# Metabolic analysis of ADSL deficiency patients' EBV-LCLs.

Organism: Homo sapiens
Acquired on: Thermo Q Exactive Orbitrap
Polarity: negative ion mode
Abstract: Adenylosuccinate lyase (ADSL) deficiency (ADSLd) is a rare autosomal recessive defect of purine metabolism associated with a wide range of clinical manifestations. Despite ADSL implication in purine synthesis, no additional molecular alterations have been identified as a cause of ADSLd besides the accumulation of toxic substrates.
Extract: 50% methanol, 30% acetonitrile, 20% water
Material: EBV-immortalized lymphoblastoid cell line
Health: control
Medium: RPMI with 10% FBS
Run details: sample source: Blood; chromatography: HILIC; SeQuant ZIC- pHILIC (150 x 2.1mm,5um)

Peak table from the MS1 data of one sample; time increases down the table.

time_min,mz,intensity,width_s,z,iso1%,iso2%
12.27,175.947,6.6e5,52,-,-,-
12.27,292.907,3.3e5,42,-,-,-
12.27,145.062,2.6e5,21,-,-,-
12.27,177.940,2.6e5,21,-,-,-
12.27,514.825,2.3e5,21,-,-,-
12.27,139.023,8.1e4,10,-,-,-
12.29,129.092,8.1e5,122,-,-,-
12.29,316.869,2.6e5,8,-,-,-
12.29,526.825,2.1e5,11,-,-,-
12.29,96.990,2.0e5,4,-,-,-
12.31,96.943,5.1e5,14,-,-,-
12.31,534.805,4.1e5,44,-,-,-
12.31,194.979,2.6e5,13,-,-,-
12.31,194.869,1.9e5,13,-,-,-
12.31,194.965,1.7e5,28,-,-,-
12.31,216.916,8.5e4,9,-,-,-
12.33,96.978,5.4e5,11,-,-,-
12.33,335.880,3.0e5,6,-,-,-
12.33,176.913,2.5e5,25,-,-,-
12.33,132.030,2.4e5,6,-,-,-
12.33,174.041,1.9e5,14,-,-,-
12.33,82.030,9.6e4,11,-,-,-
12.35,166.051,1.3e5,34,-,-,-
12.35,173.057,1.0e5,14,-,-,-
12.35,338.989,9.3e4,10,-,-,-
12.38,146.046,8.8e5,37,-,-,-
12.38,180.952,7.0e5,76,-,-,-
12.38,415.847,2.4e5,18,-,-,-
12.38,79.966,6.3e4,15,-,-,-
12.40,78.956,3.4e5,5,-,-,-
12.40,336.877,2.0e5,39,-,-,-
12.40,185.082,1.8e5,30,-,-,-
12.42,454.839,2.5e5,35,-,-,-
12.42,78.955,2.4e5,10,-,-,-
12.42,535.038,2.0e5,8,-,-,-
12.42,156.936,1.9e5,10,-,-,-
12.42,218.933,1.8e5,38,-,-,-
12.42,298.047,9.8e4,13,-,-,-
12.44,266.968,5.0e5,14,-,-,-
12.44,804.792,2.2e5,34,-,-,-
12.44,232.903,1.8e5,27,-,-,-
12.44,144.030,7.9e4,26,-,-,-
12.46,176.928,4.4e5,18,-,-,-
12.46,132.946,3.1e5,43,-,-,-
12.46,414.887,1.9e5,32,-,-,-
12.46,78.952,1.8e5,6,-,-,-
12.46,249.150,1.6e5,15,-,-,-
12.46,404.053,7.5e4,14,-,-,-
12.46,90.028,6.8e4,24,-,-,-
12.48,289.033,5.6e5,10,-,-,-
12.48,91.040,3.9e5,362,-,-,-
12.48,330.871,3.6e5,38,-,-,-
12.48,706.814,3.1e5,61,-,-,-
12.48,234.914,2.3e5,29,-,-,-
12.48,110.025,1.9e5,15,-,-,-
12.48,195.024,1.4e5,14,-,-,-
12.48,194.983,9.3e4,6,-,-,-
12.50,132.030,3.2e5,32,-,-,-
12.50,114.020,2.0e5,20,-,-,-
12.50,587.030,2.0e5,5,-,-,-
12.50,86.025,1.9e5,161,-,-,-
12.50,685.007,1.9e5,11,-,-,-
12.50,134.943,7.6e4,14,-,-,-
12.50,125.097,7.0e4,9,-,-,-
12.52,96.981,7.7e5,9,-,-,-
12.52,663.026,3.9e5,9,-,-,-
12.52,167.852,3.6e5,14,-,-,-
12.52,387.011,2.3e5,9,-,-,-
12.52,294.906,8.0e4,29,-,-,-
12.54,199.134,8.1e4,13,-,-,-
12.54,654.765,6.2e4,6,-,-,-
12.56,194.939,6.6e5,10,-,-,-
12.56,161.046,3.2e5,6,-,-,-
12.56,145.051,2.7e5,10,-,-,-
12.56,76.970,2.4e5,6,-,-,-
12.56,116.080,1.8e5,14,-,-,-
12.56,175.036,1.5e5,10,-,-,-
12.56,332.891,8.3e4,14,-,-,-
12.58,289.116,4.1e5,9,-,-,-
12.58,325.875,1.7e5,8,-,-,-
12.58,387.093,1.6e5,5,-,-,-
12.58,135.082,1.4e5,8,-,-,-
12.61,96.959,6.3e5,5,-,-,-
12.61,782.810,1.2e5,9,-,-,-
12.61,184.002,8.1e4,6,-,-,-
12.61,129.039,7.4e4,15,-,-,-
12.63,85.030,4.4e5,44,-,-,-
12.63,232.894,3.8e5,56,-,-,-
12.63,176.951,2.6e5,5,-,-,-
12.63,434.865,2.6e5,16,-,-,-
12.63,96.984,2.0e5,11,-,-,-
12.63,122.025,1.2e5,20,-,-,-
12.63,194.967,7.1e4,13,-,-,-
12.63,120.067,6.9e4,15,-,-,-
12.63,185.902,6.1e4,32,-,-,-
12.65,194.973,4.3e5,19,-,-,-
12.65,362.051,3.6e5,14,-,-,-
12.65,142.975,1.2e5,23,-,-,-
12.65,504.012,6.5e4,11,-,-,-
12.65,460.028,6.5e4,11,-,-,-
12.67,272.924,2.7e5,18,-,-,-
12.67,133.087,1.3e5,10,-,-,-
12.67,316.910,1.2e5,33,-,-,-
12.69,142.051,5.6e5,58,-,-,-
12.69,474.813,2.4e5,19,-,-,-
12.69,113.061,1.6e5,6,-,-,-
12.69,227.202,1.3e5,25,-,-,-
12.71,96.979,7.0e5,8,-,-,-
12.71,532.842,3.1e5,47,-,-,-
12.71,276.895,2.3e5,24,-,-,-
12.71,145.051,2.3e5,149,-,-,-
12.71,103.040,2.2e5,18,-,-,-
12.71,141.092,1.7e5,13,-,-,-
12.71,284.268,6.1e4,6,-,-,-
12.73,102.020,2.2e5,91,-,-,-
12.73,88.004,1.9e5,25,-,-,-
12.73,319.044,1.8e5,14,-,-,-
12.73,296.870,6.6e4,9,-,-,-
12.75,145.123,1.5e5,10,-,-,-
12.75,164.957,1.2e5,11,-,-,-
12.75,122.033,1.2e5,19,-,-,-
12.75,332.891,1.1e5,8,-,-,-
12.77,259.023,6.6e5,10,-,-,-
12.77,252.925,2.4e5,38,-,-,-
12.77,159.066,2.1e5,82,-,-,-
12.77,127.077,2.0e5,10,-,-,-
12.77,330.880,9.1e4,23,-,-,-
12.80,115.040,5.5e5,165,-,-,-
12.80,336.888,2.8e5,106,-,-,-
12.80,357.000,2.4e5,10,-,-,-
12.80,173.082,1.3e5,83,-,-,-
12.82,96.980,4.7e5,14,-,-,-
12.82,99.009,1.1e5,11,-,-,-
12.82,826.774,1.1e5,18,-,-,-
12.82,196.098,1.0e5,16,-,-,-
12.82,131.071,9.1e4,13,-,-,-
12.82,335.102,9.0e4,5,-,-,-
12.84,275.089,1.9e5,8,-,-,-
12.84,146.025,1.2e5,11,-,-,-
12.86,184.958,2.9e5,10,-,-,-
12.86,76.970,1.7e5,19,-,-,-
12.86,338.067,1.2e5,4,-,-,-
12.86,150.971,9.6e4,13,-,-,-
12.88,185.155,1.6e5,234,-,-,-
12.88,125.097,1.3e5,8,-,-,-
12.88,113.036,9.7e4,18,-,-,-
12.88,130.096,8.4e4,13,-,-,-
12.90,239.060,1.4e5,133,-,-,-
12.90,154.087,1.2e5,19,-,-,-
12.90,668.816,8.7e4,13,-,-,-
12.90,742.070,7.7e4,10,-,-,-
12.90,680.788,7.0e4,13,-,-,-
12.92,87.009,4.1e5,101,-,-,-
12.92,500.973,3.5e5,11,-,-,-
12.92,119.035,1.4e5,69,-,-,-
12.92,163.062,1.1e5,8,-,-,-
12.92,93.009,1.1e5,10,-,-,-
12.94,113.025,1.8e5,173,-,-,-
12.94,127.040,1.5e5,308,-,-,-
12.94,323.029,1.1e5,6,-,-,-
12.94,71.014,8.5e4,13,-,-,-
12.96,238.911,2.9e5,104,-,-,-
12.96,728.796,1.9e5,33,-,-,-
12.96,171.848,1.2e5,28,-,-,-
12.96,196.929,9.0e4,9,-,-,-
12.96,93.018,8.2e4,47,-,-,-
12.98,90.971,7.8e5,27,-,-,-
12.98,480.983,2.2e5,11,-,-,-
12.98,94.030,9.6e4,28,-,-,-
12.98,216.917,5.9e4,6,-,-,-
13.01,123.902,6.4e5,100,-,-,-
13.01,305.069,4.3e5,13,-,-,-
13.01,611.146,4.0e5,9,1,26,-
13.01,630.819,2.4e5,45,-,-,-
13.01,125.900,2.4e5,24,-,-,-
13.01,99.045,1.4e5,8,-,-,-
13.01,149.097,1.2e5,296,-,-,-
13.01,209.030,1.1e5,8,-,-,-
13.03,298.963,3.3e5,36,-,-,-
13.03,201.990,2.0e5,35,-,-,-
13.03,117.056,1.6e5,230,-,-,-
13.03,213.078,9.9e4,9,-,-,-
13.03,144.067,9.0e4,218,-,-,-
13.05,198.992,9.4e4,35,-,-,-
13.05,155.108,8.8e4,15,-,-,-
13.07,152.927,7.0e5,67,-,-,-
13.07,305.571,1.3e5,16,-,-,-
13.07,294.872,9.8e4,6,-,-,-
13.07,199.134,8.2e4,43,-,-,-
13.09,603.967,7.1e5,15,1,14,-
13.09,178.884,3.4e5,55,-,-,-
13.09,194.900,3.0e5,48,-,-,-
13.09,625.947,2.7e5,19,-,-,-
13.09,289.068,1.9e5,10,-,-,-
13.09,199.007,1.7e5,40,-,-,-
13.09,701.944,1.3e5,13,-,-,-
13.09,219.186,9.0e4,16,-,-,-
13.09,236.023,8.0e4,10,-,-,-
13.09,380.940,7.8e4,11,-,-,-
13.09,140.966,7.2e4,10,-,-,-
13.09,739.890,7.2e4,4,-,-,-
13.09,826.241,7.2e4,9,-,-,-
13.09,750.778,6.8e4,23,-,-,-
13.09,219.143,6.8e4,6,-,-,-
13.11,197.895,6.0e5,53,-,-,-
13.11,528.959,2.8e5,20,-,-,-
13.11,527.974,2.5e5,16,-,-,-
13.11,136.950,2.3e5,30,-,-,-
13.11,198.893,2.0e5,43,-,-,-
13.11,221.118,1.4e5,303,-,-,-
13.11,723.924,1.3e5,16,-,-,-
13.11,252.491,1.3e5,12,-,-,-
13.11,163.062,1.3e5,290,-,-,-
13.11,264.474,1.1e5,11,-,-,-
13.11,202.982,1.1e5,31,-,-,-
13.11,207.103,1.0e5,9,-,-,-
13.11,312.464,9.3e4,9,-,-,-
13.11,125.024,7.3e4,13,-,-,-
13.13,114.056,6.3e5,5,-,-,-
13.13,282.963,3.6e5,23,-,-,-
13.13,744.086,3.2e5,10,1,29,-
13.13,588.076,1.8e5,11,-,-,-
13.13,143.035,1.2e5,140,-,-,-
13.13,652.801,1.2e5,28,-,-,-
13.13,545.969,9.0e4,17,-,-,-
13.13,641.913,7.7e4,15,-,-,-
13.13,140.986,7.6e4,10,-,-,-
13.13,293.534,6.9e4,7,-,-,-
13.13,745.903,6.2e4,11,-,-,-
13.15,263.475,7.4e5,17,2,19,-
13.15,100.041,2.9e5,156,-,-,-
13.15,125.900,1.9e5,7,-,-,-
13.15,187.098,1.1e5,177,-,-,-
13.15,118.051,7.6e4,260,-,-,-
13.15,220.976,7.2e4,25,-,-,-
13.15,152.072,7.1e4,34,-,-,-
13.15,821.902,6.7e4,6,-,-,-
13.15,647.921,6.1e4,10,-,-,-
13.17,80.012,3.7e5,62,-,-,-
13.17,529.956,2.0e5,20,-,-,-
13.17,156.067,1.2e5,283,-,-,-
13.17,93.019,8.8e4,15,-,-,-
13.17,170.082,7.6e4,48,-,-,-
13.17,196.941,6.9e4,13,-,-,-
13.19,98.956,7.3e5,14,-,-,-
13.19,223.134,1.2e5,130,-,-,-
13.19,380.016,8.0e4,10,-,-,-
13.19,197.093,6.7e4,20,-,-,-
13.19,75.028,5.9e4,40,-,-,-
13.21,402.011,6.4e5,15,1,11,-
13.21,196.933,2.0e5,21,-,-,-
13.21,234.158,1.5e5,310,-,-,-
13.21,543.936,1.1e5,11,-,-,-
13.21,298.954,8.7e4,8,-,-,-
13.21,346.056,7.4e4,17,-,-,-
13.21,549.940,6.3e4,19,-,-,-
13.24,85.030,8.8e5,15,1,7,-
13.24,282.953,7.4e5,11,-,-,-
13.24,154.966,4.8e5,43,-,-,-
13.24,292.915,2.1e5,16,-,-,-
13.24,98.964,1.6e5,16,-,-,-
13.24,196.886,1.5e5,15,-,-,-
13.24,97.960,1.2e5,19,-,-,-
13.24,314.896,1.0e5,9,-,-,-
13.24,284.911,8.4e4,21,-,-,-
13.24,198.899,7.4e4,15,-,-,-
13.24,123.057,6.6e4,39,-,-,-
13.24,545.173,5.8e4,8,-,-,-
13.26,134.047,8.2e5,31,-,-,-
13.26,254.904,1.9e5,8,-,-,-
13.26,216.919,1.7e5,10,-,-,-
13.26,118.942,1.7e5,10,-,-,-
13.26,196.923,1.5e5,6,-,-,-
13.26,261.073,1.3e5,9,-,-,-
13.26,176.927,6.7e4,8,-,-,-
13.26,153.092,6.6e4,11,-,-,-
13.26,210.992,6.3e4,20,-,-,-
13.28,114.056,6.8e5,14,-,-,-
13.28,264.943,4.5e5,8,-,-,-
13.28,174.938,2.1e5,8,-,-,-
13.28,158.082,1.2e5,80,-,-,-
13.28,272.915,7.9e4,8,-,-,-
13.28,284.268,7.3e4,21,-,-,-
13.28,180.067,6.5e4,16,-,-,-
13.30,111.009,7.8e5,10,1,3,-
13.30,125.900,2.0e5,8,-,-,-
13.30,264.952,1.3e5,9,-,-,-
13.30,172.143,9.3e4,289,-,-,-
13.30,219.186,8.8e4,15,-,-,-
13.32,166.975,7.3e5,11,-,-,-
13.32,266.901,1.4e5,9,-,-,-
13.32,247.057,1.1e5,10,-,-,-
13.32,368.969,9.6e4,6,-,-,-
13.32,354.839,6.0e4,19,-,-,-
13.34,219.164,1.0e5,8,-,-,-
13.34,164.083,7.5e4,9,-,-,-
13.34,85.004,7.2e4,32,-,-,-
13.34,72.009,7.1e4,25,-,-,-
13.34,219.142,6.8e4,11,-,-,-
13.34,386.980,6.6e4,19,-,-,-
13.34,183.077,6.0e4,33,-,-,-
13.36,98.967,4.8e5,59,-,-,-
13.36,98.025,4.7e5,44,-,-,-
13.36,554.824,1.1e5,34,-,-,-
13.36,137.001,8.1e4,24,-,-,-
13.36,249.171,7.0e4,68,-,-,-
13.36,105.019,6.0e4,30,-,-,-
13.38,136.965,6.7e4,25,-,-,-
13.40,213.186,9.0e4,67,-,-,-
13.40,166.966,7.4e4,24,-,-,-
13.42,170.997,5.4e5,48,-,-,-
13.42,125.900,1.8e5,19,-,-,-
13.42,576.806,1.0e5,28,-,-,-
13.42,352.851,8.0e4,19,-,-,-
13.44,87.009,3.3e5,13,-,-,-
13.44,169.066,6.3e4,289,-,-,-
13.44,196.976,6.3e4,40,-,-,-
13.44,598.788,5.9e4,18,-,-,-
13.47,102.056,8.2e5,9,-,-,-
13.47,88.988,3.7e5,47,-,-,-
13.47,274.873,3.3e5,19,-,-,-
13.47,216.981,2.5e5,62,-,-,-
13.47,118.918,1.4e5,5,-,-,-
13.47,100.004,9.3e4,31,-,-,-
13.47,234.914,7.1e4,15,-,-,-
13.49,94.993,1.3e5,25,-,-,-
13.49,186.965,1.1e5,18,-,-,-
13.49,275.872,6.9e4,9,-,-,-
13.51,220.900,9.2e4,62,-,-,-
13.51,226.987,6.5e4,13,-,-,-
13.51,141.019,6.5e4,10,-,-,-
13.53,290.968,1.8e5,11,-,-,-
13.53,358.870,1.6e5,49,-,-,-
13.53,191.009,1.4e5,19,-,-,-
13.53,82.030,8.8e4,210,-,-,-
13.55,96.960,7.6e5,4,-,-,-
13.55,380.852,9.9e4,80,-,-,-
13.55,189.041,8.1e4,67,-,-,-
13.55,141.067,7.7e4,34,-,-,-
13.55,254.876,7.5e4,33,-,-,-
13.57,129.092,6.2e5,48,-,-,-
13.57,144.975,5.7e5,59,-,-,-
13.57,456.848,1.5e5,28,-,-,-
13.57,173.046,9.4e4,174,-,-,-
13.57,167.058,6.9e4,45,-,-,-
13.57,374.834,6.4e4,5,-,-,-
13.57,500.811,5.9e4,16,-,-,-
13.59,111.045,8.1e4,21,-,-,-
13.59,180.067,7.5e4,30,-,-,-
13.59,221.150,7.3e4,38,-,-,-
13.59,171.031,6.5e4,38,-,-,-
13.61,85.030,3.7e5,66,-,-,-
13.61,80.917,2.5e5,37,-,-,-
13.61,125.900,1.7e5,14,-,-,-
13.61,191.048,1.3e5,19,-,-,-
13.61,135.082,1.3e5,290,-,-,-
13.61,219.186,9.3e4,19,-,-,-
13.61,266.741,6.1e4,20,-,-,-
13.63,102.056,8.2e5,11,1,7,-
13.63,87.009,3.7e5,14,-,-,-
13.63,604.071,1.7e5,9,-,-,-
13.63,175.025,1.5e5,18,-,-,-
13.63,478.829,9.3e4,24,-,-,-
13.63,191.034,8.7e4,25,-,-,-
13.63,205.160,8.7e4,28,-,-,-
13.63,183.103,6.3e4,6,-,-,-
13.66,114.056,6.2e5,22,-,-,-
13.66,80.965,3.2e5,65,-,-,-
13.66,122.994,7.1e4,6,-,-,-
13.68,103.999,4.9e5,129,-,-,-
13.68,205.035,3.0e5,13,-,-,-
13.68,194.082,8.7e4,224,-,-,-
13.68,239.129,8.1e4,16,-,-,-
13.68,128.072,6.4e4,20,-,-,-
13.68,127.015,5.9e4,58,-,-,-
13.70,124.002,6.7e4,24,-,-,-
13.70,219.142,6.0e4,9,-,-,-
13.72,144.975,5.7e5,11,-,-,-
13.72,71.014,7.4e4,279,-,-,-
13.74,442.018,5.5e5,20,1,11,-
13.74,191.031,1.4e5,25,-,-,-
13.74,141.056,7.3e4,45,-,-,-
13.76,191.011,3.2e5,25,-,-,-
13.76,252.463,7.4e4,5,-,-,-
13.76,149.061,7.2e4,25,-,-,-
13.76,141.067,7.0e4,5,-,-,-
13.76,140.035,7.0e4,10,-,-,-
13.78,134.047,9.1e5,48,1,7,-
13.78,191.027,3.6e5,28,-,-,-
13.78,504.929,2.8e5,19,1,27,24
13.78,402.995,2.7e5,19,-,-,-
13.78,96.978,1.8e5,5,-,-,-
13.78,504.945,1.5e5,15,-,-,-
13.78,211.134,1.2e5,223,-,-,-
13.78,188.093,6.5e4,56,-,-,-
13.78,602.921,6.2e4,16,-,-,-
13.78,198.023,5.9e4,24,-,-,-
13.80,80.012,3.7e5,13,-,-,-
13.80,172.025,7.6e4,34,-,-,-
13.85,98.967,3.9e5,246,-,-,-
